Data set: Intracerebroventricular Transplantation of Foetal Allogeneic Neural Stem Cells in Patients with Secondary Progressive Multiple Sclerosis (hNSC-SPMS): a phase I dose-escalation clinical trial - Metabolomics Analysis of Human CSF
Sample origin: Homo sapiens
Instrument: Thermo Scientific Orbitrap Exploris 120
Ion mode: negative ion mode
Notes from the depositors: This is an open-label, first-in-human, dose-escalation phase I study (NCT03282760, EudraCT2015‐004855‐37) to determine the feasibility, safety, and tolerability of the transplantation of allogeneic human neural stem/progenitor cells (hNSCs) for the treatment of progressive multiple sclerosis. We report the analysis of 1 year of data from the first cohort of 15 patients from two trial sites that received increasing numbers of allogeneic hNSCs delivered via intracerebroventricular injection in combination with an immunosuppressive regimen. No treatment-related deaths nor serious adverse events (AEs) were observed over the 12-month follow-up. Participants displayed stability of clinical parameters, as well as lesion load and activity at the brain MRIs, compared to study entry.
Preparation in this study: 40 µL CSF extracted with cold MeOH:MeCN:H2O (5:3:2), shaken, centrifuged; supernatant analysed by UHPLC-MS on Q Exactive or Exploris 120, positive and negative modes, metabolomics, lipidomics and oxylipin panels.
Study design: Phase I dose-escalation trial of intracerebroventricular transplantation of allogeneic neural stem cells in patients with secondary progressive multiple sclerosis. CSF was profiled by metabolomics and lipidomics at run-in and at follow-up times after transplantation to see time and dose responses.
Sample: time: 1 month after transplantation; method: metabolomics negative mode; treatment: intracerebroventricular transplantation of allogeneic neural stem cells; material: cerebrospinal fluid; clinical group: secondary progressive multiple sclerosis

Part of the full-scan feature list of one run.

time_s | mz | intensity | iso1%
163 | 789.035 | 1.0e6 | 65
163 | 821.116 | 6.9e5 | 78
163 | 523.079 | 3.4e5 | -
163 | 749.133 | 2.0e5 | -
163 | 118.016 | 1.0e5 | -
163 | 98.949 | 6.9e4 | -
163 | 160.937 | 2.3e5 | -
163 | 955.122 | 1.4e5 | 57
163 | 655.069 | 1.4e5 | 52
163 | 525.201 | 8.6e4 | -
163 | 301.030 | 7.0e4 | -
163 | 149.010 | 9.4e5 | -
163 | 816.179 | 2.1e5 | -
163 | 824.115 | 1.8e5 | -
163 | 507.031 | 1.4e5 | -
163 | 611.383 | 6.6e4 | -
164 | 897.184 | 7.5e5 | -
164 | 521.100 | 4.1e5 | -
164 | 899.183 | 3.2e5 | 50
164 | 221.121 | 2.8e5 | -
164 | 877.509 | 7.6e4 | -
164 | 375.276 | 1.2e6 | 25
164 | 952.125 | 6.1e5 | 79
164 | 361.260 | 4.3e5 | 23
164 | 351.231 | 2.7e5 | -
164 | 449.312 | 2.0e5 | -
164 | 374.117 | 1.1e5 | -
164 | 151.006 | 1.0e5 | -
164 | 839.563 | 8.7e4 | -
164 | 92.025 | 8.3e4 | -
164 | 647.110 | 8.3e4 | -
164 | 287.994 | 7.7e4 | -
164 | 159.939 | 9.2e5 | 13
164 | 557.497 | 3.4e5 | -
164 | 201.957 | 2.0e5 | -
164 | 463.328 | 1.9e5 | -
164 | 303.233 | 1.4e5 | -
164 | 672.149 | 1.3e5 | -
164 | 655.159 | 1.1e5 | -
164 | 275.036 | 8.5e4 | -
